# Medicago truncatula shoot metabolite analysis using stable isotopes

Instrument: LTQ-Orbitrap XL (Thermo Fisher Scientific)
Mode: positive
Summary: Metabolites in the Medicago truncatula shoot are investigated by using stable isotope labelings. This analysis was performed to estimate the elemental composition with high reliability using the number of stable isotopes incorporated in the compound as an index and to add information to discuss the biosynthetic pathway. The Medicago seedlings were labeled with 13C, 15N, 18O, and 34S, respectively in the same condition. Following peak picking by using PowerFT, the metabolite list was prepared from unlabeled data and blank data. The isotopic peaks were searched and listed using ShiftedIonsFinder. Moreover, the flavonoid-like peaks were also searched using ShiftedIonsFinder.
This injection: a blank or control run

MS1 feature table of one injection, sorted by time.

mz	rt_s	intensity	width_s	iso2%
147.031	304	1.2e4	17	-
113.964	306	3.3e4	17	-
207.985	306	3.0e4	128	-
199.997	306	2.5e4	126	-
181.986	306	2.5e4	126	-
259.050	306	1.6e4	14	-
199.029	306	1.3e4	32	-
209.077	306	1.2e4	19	-
218.024	306	1.1e4	19	-
235.076	306	1.1e4	10	-
223.092	306	1.0e4	12	-
577.015	306	9.7e3	15	-
196.038	306	9.6e3	121	-
159.006	306	9.3e3	92	-
758.570	306	9.3e3	49	-
149.023	308	3.8e4	562	-
427.378	308	3.3e4	1391	-
197.081	308	2.8e4	10	-
203.059	308	2.8e4	20	-
120.057	308	2.0e4	14	-
419.316	308	1.9e4	739	-
172.097	308	1.7e4	29	-
127.065	308	1.5e4	10	-
217.075	308	1.2e4	24	-
279.232	308	1.2e4	80	-
155.107	311	3.4e4	12	-
297.243	311	2.5e4	118	-
354.319	311	1.8e4	36	-
111.080	311	1.5e4	99	-
123.117	311	1.3e4	135	-
253.216	311	1.1e4	99	-
255.159	311	1.0e4	17	-
146.019	311	8.9e3	94	-
255.232	313	3.6e4	459	-
372.319	313	3.3e4	1400	-
169.086	313	3.3e4	336	-
127.112	313	3.0e4	99	-
123.080	313	2.8e4	89	-
281.248	313	2.8e4	121	-
118.069	313	2.4e4	38	-
